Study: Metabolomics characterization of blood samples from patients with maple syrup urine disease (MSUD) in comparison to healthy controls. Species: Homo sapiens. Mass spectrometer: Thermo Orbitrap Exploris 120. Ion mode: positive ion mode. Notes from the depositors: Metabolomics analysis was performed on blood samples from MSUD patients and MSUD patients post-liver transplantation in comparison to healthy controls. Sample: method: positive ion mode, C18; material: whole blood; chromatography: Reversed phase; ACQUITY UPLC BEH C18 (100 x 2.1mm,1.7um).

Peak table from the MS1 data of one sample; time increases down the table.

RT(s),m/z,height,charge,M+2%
27,165.987,4.6e6,-,-
27,82.945,4.2e6,-,-
27,219.026,4.0e6,-,-
27,259.984,3.8e6,-,-
27,210.157,3.4e6,-,-
27,208.972,3.2e6,-,-
27,134.044,2.4e6,-,-
27,303.966,2.3e6,-,-
27,181.961,2.0e6,-,-
27,149.993,1.7e6,-,-
27,296.820,1.6e6,-,-
27,170.854,1.6e6,-,-
27,172.851,1.5e6,-,-
27,200.911,1.4e6,-,-
27,215.964,1.4e6,-,-
27,273.923,1.1e6,-,-
27,239.920,1.0e6,-,-
27,189.173,9.8e5,-,-
27,330.765,8.9e5,-,-
27,199.990,8.2e5,-,-
27,292.810,7.9e5,-,-
28,175.119,1.0e7,1,-
28,301.969,7.0e6,-,-
28,279.987,6.5e6,-,-
28,264.013,6.3e6,-,-
28,146.982,6.0e6,-,-
28,285.995,4.9e6,-,-
28,194.032,4.6e6,-,-
28,178.008,3.7e6,-,-
28,193.982,3.5e6,-,-
28,191.040,3.4e6,-,-
28,207.014,3.2e6,-,-
28,317.943,3.0e6,-,-
28,266.010,2.2e6,-,-
28,134.019,2.0e6,-,-
28,287.992,1.9e6,-,-
28,359.927,1.4e6,-,-
28,201.964,1.4e6,-,-
28,319.940,1.3e6,-,-
28,222.988,1.1e6,-,-
28,123.594,1.1e6,-,-
28,274.839,1.0e6,-,-
28,209.956,9.1e5,-,-
28,290.812,9.0e5,-,-
28,296.983,8.1e5,-,-
28,361.924,8.1e5,-,-
28,437.901,7.8e5,-,-
28,155.042,1.4e7,-,-
28,243.183,1.2e7,-,-
28,185.032,1.1e7,-,-
28,171.016,1.1e7,-,-
28,169.058,1.0e7,-,-
28,110.071,8.6e6,-,-
28,203.052,7.2e6,-,-
28,341.987,6.2e6,-,-
28,142.047,5.8e6,-,-
28,76.040,5.7e6,-,-
28,363.969,4.7e6,-,-
28,347.995,3.8e6,-,-
28,367.138,3.8e6,-,-
28,245.180,3.6e6,-,-
28,164.029,3.5e6,-,-
28,180.003,3.0e6,-,-
28,221.018,3.0e6,-,-
28,128.032,2.9e6,-,-
28,105.104,2.5e6,-,-
28,281.984,2.4e6,-,-
28,389.120,2.1e6,-,-
28,229.980,1.9e6,-,-
28,354.024,1.7e6,-,-
28,379.943,1.7e6,-,-
28,421.927,1.5e6,-,-
28,158.021,1.3e6,-,-
28,248.087,1.3e6,-,-
28,172.000,1.3e6,-,-
28,338.050,1.3e6,-,-
28,312.957,1.2e6,-,-
28,163.071,1.2e6,-,-
28,185.990,1.1e6,-,-
28,187.030,9.6e5,-,-
28,195.977,8.5e5,-,-
28,162.955,7.9e5,-,-
28,112.037,7.8e5,-,-
29,84.045,1.4e7,-,-
29,170.042,1.2e7,1,-
29,102.055,1.1e7,-,-
29,326.013,9.0e6,-,-
29,174.896,7.9e6,-,-
29,189.134,6.6e6,-,-
29,192.024,5.2e6,-,-
29,186.016,4.4e6,-,-
29,207.998,4.2e6,-,-
29,221.186,3.7e6,-,-
29,125.000,2.2e6,-,-
29,355.999,2.2e6,-,-
29,349.938,2.2e6,-,-
29,327.956,1.6e6,-,-
29,357.961,1.6e6,-,-
29,400.050,1.5e6,-,-
29,223.972,1.4e6,-,-
29,290.145,1.3e6,-,-
29,205.068,1.2e6,-,-
29,311.982,1.2e6,-,-
29,445.971,1.1e6,-,-
29,375.089,1.1e6,-,-
29,333.964,9.5e5,-,-
29,276.000,9.0e5,-,-
29,236.040,1.1e7,1,16
29,220.066,1.1e7,-,-
29,365.104,9.8e6,1,-
29,381.078,8.9e6,1,-
29,113.071,7.6e6,-,-
29,118.061,3.7e6,-,-
29,252.014,3.5e6,-,-
29,250.093,3.2e6,-,-
29,233.063,2.3e6,-,-
29,298.096,2.2e6,-,-
29,350.985,2.0e6,-,-
29,690.006,1.7e6,-,-
29,340.025,1.5e6,-,-
29,114.055,1.3e6,-,-
29,652.050,1.2e6,-,-
29,134.064,1.2e6,-,-
29,365.912,1.2e6,-,-
29,200.076,1.1e6,-,-
29,94.592,9.2e5,-,-
30,511.095,5.8e6,1,-
30,260.196,4.5e6,-,-
30,137.071,3.7e6,-,-
30,332.094,3.3e6,-,-
30,346.040,2.9e6,-,-
30,533.077,2.6e6,-,-
30,489.113,2.4e6,-,-
30,527.069,2.4e6,-,-
30,177.087,2.0e6,-,-
30,249.036,2.0e6,-,-
30,354.076,1.5e6,-,-
30,175.057,1.2e6,-,-
30,674.033,1.2e6,-,-
30,130.602,1.0e6,-,-
30,170.032,3.9e6,-,-
30,265.111,3.6e6,-,-
30,114.066,3.5e6,-,-
30,173.042,3.4e6,-,-
30,431.235,2.9e6,-,-
30,189.016,1.6e6,-,-
30,374.214,1.5e6,-,-
30,242.115,1.3e6,-,-
31,154.026,7.9e6,-,-
31,72.081,6.0e6,-,-
31,115.037,5.3e6,-,-
31,144.126,4.6e6,-,-
31,160.034,4.2e6,-,-
31,317.192,3.7e6,-,-
31,488.256,3.1e6,1,-
31,244.079,3.0e6,-,-
31,351.068,3.0e6,-,-
31,260.171,2.8e6,-,-
31,260.052,2.6e6,-,-
31,154.058,2.3e6,-,-
31,288.228,2.1e6,-,-
31,104.071,2.0e6,-,-
31,244.632,1.7e6,-,-
31,369.249,1.7e6,-,-
31,117.068,1.6e6,-,-
31,235.092,1.6e6,-,-
31,205.082,1.6e6,-,-
31,335.094,1.5e6,-,-
31,158.129,1.5e6,-,-
31,329.192,1.3e6,-,-
31,362.014,1.0e6,-,-
31,568.183,9.4e5,-,-
31,165.100,9.4e5,-,-
31,257.074,8.5e5,-,-
31,136.048,8.5e5,-,-
31,383.996,8.1e5,-,-
31,246.181,7.8e5,-,-
31,134.027,4.4e6,-,-
31,224.128,4.2e6,-,-
31,386.046,3.8e6,-,-
31,173.092,3.1e6,-,-
31,370.051,2.9e6,-,-
31,347.024,2.4e6,-,-
31,369.006,2.3e6,-,-
31,187.107,2.2e6,-,-
31,225.132,1.9e6,-,-
31,144.102,1.8e6,-,-
31,664.114,1.3e6,-,-
31,230.113,1.3e6,-,-
31,362.998,1.2e6,-,-
31,217.166,1.2e6,-,-
31,161.092,1.2e6,-,-
31,136.074,1.2e6,-,-
31,388.229,1.1e6,-,-
31,301.150,1.1e6,-,-
31,272.171,1.1e6,-,-
31,208.616,1.1e6,-,-
31,263.087,1.1e6,-,-
31,245.113,9.9e5,-,-
31,386.025,9.4e5,-,-
